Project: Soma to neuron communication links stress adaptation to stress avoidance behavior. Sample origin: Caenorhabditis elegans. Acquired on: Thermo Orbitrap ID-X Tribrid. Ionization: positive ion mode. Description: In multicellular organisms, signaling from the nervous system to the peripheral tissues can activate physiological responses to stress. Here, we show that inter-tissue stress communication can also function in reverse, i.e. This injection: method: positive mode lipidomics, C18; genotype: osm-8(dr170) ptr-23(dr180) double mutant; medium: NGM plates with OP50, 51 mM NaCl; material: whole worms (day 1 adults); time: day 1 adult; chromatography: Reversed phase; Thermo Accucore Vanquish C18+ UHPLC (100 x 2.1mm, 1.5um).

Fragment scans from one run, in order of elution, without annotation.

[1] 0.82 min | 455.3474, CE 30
- TALL, over 50%: 455.3460
- MEDIUM, 15 to 50%: 184.1697,114.0079,65.9549,58.9538,387.4412

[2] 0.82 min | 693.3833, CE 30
- TALL, over 50%: 184.0730,279.1776
- MEDIUM, 15 to 50%: 280.1613,322.2089,536.7405,169.1378,86.0965

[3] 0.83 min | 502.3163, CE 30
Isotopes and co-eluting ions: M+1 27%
- TALL, over 50%: 88.1119
- SHORT, up to 15%: 102.0913,129.0547,119.0855,88.0756,87.0914,89.1072,72.0806,225.1124

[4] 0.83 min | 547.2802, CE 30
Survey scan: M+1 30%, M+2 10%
- TALL, over 50%: 133.0759
- SHORT, up to 15%: 134.0790,119.0852

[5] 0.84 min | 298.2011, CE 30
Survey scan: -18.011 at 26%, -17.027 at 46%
- TALL, over 50%: 167.1433,298.2031,198.1239,123.1169
- MEDIUM, 15 to 50%: 216.1224,109.1017,242.1400,166.1602,280.2287,84.0810

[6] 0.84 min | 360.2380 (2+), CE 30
- TALL, over 50%: 362.7587,220.1177
- MEDIUM, 15 to 50%: 102.0912,312.7142,88.0755,541.3518,123.1169
- SHORT, up to 15%: 202.1066,585.3760,341.2420

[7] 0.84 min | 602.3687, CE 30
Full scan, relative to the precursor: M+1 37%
- TALL, over 50%: 171.1382,153.1276,119.0854
- MEDIUM, 15 to 50%: 188.1645,189.1348
- SHORT, up to 15%: 317.0206,409.1888,103.9532,85.9088

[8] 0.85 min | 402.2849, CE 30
- TALL, over 50%: 302.1978,88.1122,402.2885,60.0806,102.1273,103.9012,238.9803,99.0437,213.0080

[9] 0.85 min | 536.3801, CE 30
- TALL, over 50%: 536.3820,184.1694
- MEDIUM, 15 to 50%: 436.2904
- SHORT, up to 15%: 184.0738,233.2688,279.2722

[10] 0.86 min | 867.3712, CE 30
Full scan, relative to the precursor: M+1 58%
- TALL, over 50%: 453.1674
- SHORT, up to 15%: 184.0737,454.1695,453.2507,437.1947,453.0843,722.6592,465.2071,157.9635,166.8506

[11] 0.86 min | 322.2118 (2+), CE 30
- TALL, over 50%: 322.2110,272.1676,215.1522,102.0914,123.1165,193.1389
- MEDIUM, 15 to 50%: 460.2577,346.2208,372.5696,389.2700

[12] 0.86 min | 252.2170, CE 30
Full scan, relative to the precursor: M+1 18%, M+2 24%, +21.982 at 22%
- TALL, over 50%: 89.0594
- MEDIUM, 15 to 50%: 90.0630,109.1006

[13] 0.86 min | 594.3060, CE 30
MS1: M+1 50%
- TALL, over 50%: 183.0915
- SHORT, up to 15%: 183.1126,184.0959,148.8315

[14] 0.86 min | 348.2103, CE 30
- TALL, over 50%: 184.1697
- MEDIUM, 15 to 50%: 169.0854,291.0268,97.0642,65.9501,205.9332

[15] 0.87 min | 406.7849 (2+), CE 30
- TALL, over 50%: 406.7862,102.0911,629.4002
- MEDIUM, 15 to 50%: 146.1175,123.1168,630.4066
- SHORT, up to 15%: 356.7435,357.2405,256.1891,336.7287

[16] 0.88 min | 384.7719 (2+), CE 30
- TALL, over 50%: 102.0911,384.7719
- MEDIUM, 15 to 50%: 585.3740,123.1166,586.3778
- SHORT, up to 15%: 202.1069,234.1774,284.1852,128.1066,184.1695

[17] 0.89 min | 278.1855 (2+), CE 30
- TALL, over 50%: 115.0755,171.1243,125.0596
- MEDIUM, 15 to 50%: 178.1432,100.4814,71.0395,97.0647,481.6176,149.0236,157.6351

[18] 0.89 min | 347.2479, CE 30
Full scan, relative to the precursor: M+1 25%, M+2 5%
- TALL, over 50%: 347.2486
- SHORT, up to 15%: 105.0698,213.8042,53.9034,95.0644

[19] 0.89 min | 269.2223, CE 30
- TALL, over 50%: 109.1013,269.2236,111.0807,126.0919,123.1172
- MEDIUM, 15 to 50%: 97.0645,137.1311,95.0851,151.1116,109.0644

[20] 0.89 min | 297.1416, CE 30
- TALL, over 50%: 133.0648,297.1379,123.0806,121.1012,111.0809,123.1167,83.0852,141.0905
- MEDIUM, 15 to 50%: 76.0303,169.0854

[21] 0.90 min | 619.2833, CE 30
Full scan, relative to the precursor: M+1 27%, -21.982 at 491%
- TALL, over 50%: 205.0792
- SHORT, up to 15%: 164.0404,205.1021,192.1804,119.0872,284.3149,101.0225

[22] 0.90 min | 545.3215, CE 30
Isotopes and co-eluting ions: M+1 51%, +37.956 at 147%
- TALL, over 50%: 131.1176
- SHORT, up to 15%: 439.1871,192.3198,60.3473,136.4531,113.9389,138.2232,195.2830

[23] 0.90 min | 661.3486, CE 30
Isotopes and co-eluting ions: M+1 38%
- TALL, over 50%: 247.1444
- MEDIUM, 15 to 50%: 184.0728
- SHORT, up to 15%: 86.0962,112.9225,261.8746,323.6714,364.9176

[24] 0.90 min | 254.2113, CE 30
- TALL, over 50%: 254.2125,236.2018
- MEDIUM, 15 to 50%: 123.1168,109.1010,111.0801,107.0848,135.1165,69.0699,125.0963,111.0447

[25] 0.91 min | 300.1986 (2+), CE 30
- TALL, over 50%: 193.1382,102.0910,300.1982,216.1227,123.1165
- MEDIUM, 15 to 50%: 302.1957,416.2278,159.0649,193.6399,202.1076

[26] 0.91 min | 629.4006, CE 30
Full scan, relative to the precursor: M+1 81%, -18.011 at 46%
- TALL, over 50%: 629.4055,246.1335
- MEDIUM, 15 to 50%: 214.1798,184.1694,184.0738,328.2125,102.0913,227.0521,90.9546
- SHORT, up to 15%: 253.0278

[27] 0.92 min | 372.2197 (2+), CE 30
- TALL, over 50%: 123.1171,88.1118,102.0910
- MEDIUM, 15 to 50%: 346.1494,446.2378,216.1244,571.4047,581.7156

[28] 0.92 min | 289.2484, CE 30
- TALL, over 50%: 169.0859,289.2505,195.1857
- MEDIUM, 15 to 50%: 213.1966,271.2392,227.1310,135.1168

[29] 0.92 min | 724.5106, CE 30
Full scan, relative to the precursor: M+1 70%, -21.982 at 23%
- TALL, over 50%: 724.5132,184.0731
- MEDIUM, 15 to 50%: 184.1690,423.3198,341.2435
- SHORT, up to 15%: 385.2710,417.7957,102.0918,182.1768,324.7060

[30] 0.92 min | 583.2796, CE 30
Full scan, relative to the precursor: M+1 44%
- TALL, over 50%: 169.0759
- SHORT, up to 15%: 184.1697,218.1891,182.2158,190.1418,84.9477

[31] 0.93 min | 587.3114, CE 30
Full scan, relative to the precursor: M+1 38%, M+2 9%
- TALL, over 50%: 173.1072
- MEDIUM, 15 to 50%: 174.1106
- SHORT, up to 15%: 212.8288,277.1102,566.4082,91.0419

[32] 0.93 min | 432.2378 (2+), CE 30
- TALL, over 50%: 119.0853,120.0887,102.0911
- MEDIUM, 15 to 50%: 434.7808,202.1075,334.7278,435.2843,135.0801,123.1167,136.0837

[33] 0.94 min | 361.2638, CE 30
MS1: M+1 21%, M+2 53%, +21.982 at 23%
- TALL, over 50%: 361.2658
- SHORT, up to 15%: 81.8966,118.9072,284.9541,292.7444,67.9159

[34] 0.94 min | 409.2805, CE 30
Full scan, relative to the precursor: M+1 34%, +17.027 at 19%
- TALL, over 50%: 409.2805,309.1908
- MEDIUM, 15 to 50%: 196.0713,252.1337,123.0798,203.8211,334.8920,76.0209
- SHORT, up to 15%: 158.8291

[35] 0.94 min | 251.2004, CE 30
- TALL, over 50%: 123.0801,109.1014,121.1016,127.1113,89.0597,233.1572,137.1327,135.1175,177.1319,73.0649

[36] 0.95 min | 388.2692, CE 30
- TALL, over 50%: 184.1689
- MEDIUM, 15 to 50%: 88.1119,105.0696
- SHORT, up to 15%: 111.1333

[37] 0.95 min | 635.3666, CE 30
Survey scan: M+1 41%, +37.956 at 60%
- TALL, over 50%: 599.3915
- MEDIUM, 15 to 50%: 220.0897,184.0744,216.1245,403.1497,221.0921,345.0699,401.0577

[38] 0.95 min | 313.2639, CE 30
- TALL, over 50%: 313.2633
- MEDIUM, 15 to 50%: 277.1432
- SHORT, up to 15%: 109.1014,253.0212

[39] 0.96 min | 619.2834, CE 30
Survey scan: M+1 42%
- TALL, over 50%: 205.0791
- MEDIUM, 15 to 50%: 206.0821
- SHORT, up to 15%: 164.0407,184.0742,184.1694,383.7784,600.2629

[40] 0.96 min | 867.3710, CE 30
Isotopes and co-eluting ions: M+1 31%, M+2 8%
- TALL, over 50%: 453.1662
- MEDIUM, 15 to 50%: 184.0735
- SHORT, up to 15%: 178.8113,369.1808,97.9499,399.7289,461.5097,140.9308

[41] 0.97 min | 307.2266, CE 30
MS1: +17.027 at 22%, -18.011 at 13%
- TALL, over 50%: 307.2292,289.2171,151.1116,113.0962
- MEDIUM, 15 to 50%: 262.1400,62.9595,219.1366,297.3363

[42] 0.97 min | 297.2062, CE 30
- TALL, over 50%: 297.2020,279.1965
- MEDIUM, 15 to 50%: 121.1006,133.0645,151.1128,109.1014

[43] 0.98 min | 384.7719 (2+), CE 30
- TALL, over 50%: 384.7721
- MEDIUM, 15 to 50%: 334.7277,102.0911,585.3751,335.2293,234.1776
- SHORT, up to 15%: 123.1166,284.6834,202.1070,193.1383

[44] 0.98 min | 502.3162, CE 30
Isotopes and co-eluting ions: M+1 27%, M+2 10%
- TALL, over 50%: 88.1119
- SHORT, up to 15%: 89.1072,72.0806,129.0545,87.0915,88.0756,89.1152,171.1019,225.1121,119.0852

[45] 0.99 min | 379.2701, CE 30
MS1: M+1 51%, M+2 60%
- TALL, over 50%: 379.2703
- SHORT, up to 15%: 196.0724,102.8826,342.8647,279.7019,69.0699,274.1671,128.9150,334.3801,374.7533

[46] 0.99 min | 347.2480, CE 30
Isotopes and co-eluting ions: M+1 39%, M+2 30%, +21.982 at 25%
- TALL, over 50%: 347.2496
- SHORT, up to 15%: 72.2580,80.4913,139.4209,99.0436

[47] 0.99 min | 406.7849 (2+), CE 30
- TALL, over 50%: 406.7864,102.0914
- MEDIUM, 15 to 50%: 334.7289,629.3989,123.0810,356.7432,606.4164,240.5465,532.8038,86.6011

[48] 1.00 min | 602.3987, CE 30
- TALL, over 50%: 602.3993
- MEDIUM, 15 to 50%: 184.1700,216.1231,185.1731,218.1275,300.2102,217.1263
- SHORT, up to 15%: 123.1161,387.2784,88.1123

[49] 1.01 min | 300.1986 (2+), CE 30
- TALL, over 50%: 250.1543,193.1382,143.0940,216.1230,123.1165
- MEDIUM, 15 to 50%: 300.1975,202.1069,459.2725,302.1967,250.6559

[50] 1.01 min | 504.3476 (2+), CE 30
- TALL, over 50%: 504.3486
- MEDIUM, 15 to 50%: 334.7290,824.5232,140.1428,341.2435,585.3751,123.1165,202.1075
- SHORT, up to 15%: 335.2287,284.1858

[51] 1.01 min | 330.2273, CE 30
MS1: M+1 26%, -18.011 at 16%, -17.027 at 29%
- TALL, over 50%: 206.1019,88.0755,330.2243,188.0917
- MEDIUM, 15 to 50%: 88.1119,85.0287,69.0698,99.0799,166.1586,125.1328

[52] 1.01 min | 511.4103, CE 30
- TALL, over 50%: 184.1697,210.2213,511.4137
- MEDIUM, 15 to 50%: 97.0757
- SHORT, up to 15%: 313.3233

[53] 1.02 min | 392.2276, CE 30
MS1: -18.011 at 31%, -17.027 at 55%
- TALL, over 50%: 376.2591
- SHORT, up to 15%: 113.0593,97.0646,376.1982,88.1122,150.0262,59.0887

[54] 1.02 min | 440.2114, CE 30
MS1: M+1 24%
- TALL, over 50%: 440.2114
- SHORT, up to 15%: 88.1119,71.0556

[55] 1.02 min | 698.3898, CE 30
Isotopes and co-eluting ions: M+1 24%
- TALL, over 50%: 287.1757
- MEDIUM, 15 to 50%: 184.0727
- SHORT, up to 15%: 287.2127,133.0765,184.0553,81.9963

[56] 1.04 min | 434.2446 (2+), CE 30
- TALL, over 50%: 119.0853,120.0887
- MEDIUM, 15 to 50%: 376.2590,135.0802,136.0839,121.0919,334.7269
- SHORT, up to 15%: 202.1078,137.0868,102.0912

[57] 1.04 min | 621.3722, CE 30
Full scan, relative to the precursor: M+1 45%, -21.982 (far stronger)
- TALL, over 50%: 184.1695
- MEDIUM, 15 to 50%: 621.3707,298.2022
- SHORT, up to 15%: 467.3471,166.1593,84.0808,206.0821,184.0744,205.0805,153.8747

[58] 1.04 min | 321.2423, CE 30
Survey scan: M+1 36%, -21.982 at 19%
- TALL, over 50%: 321.2463,151.1112,123.1179,115.9728

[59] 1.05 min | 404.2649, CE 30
- TALL, over 50%: 105.0699,88.1119,401.1614,111.0808,345.9970,97.0647

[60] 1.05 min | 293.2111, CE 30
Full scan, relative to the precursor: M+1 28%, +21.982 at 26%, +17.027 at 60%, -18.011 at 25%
- TALL, over 50%: 293.2124,123.1164,147.1167,217.1597,96.9510
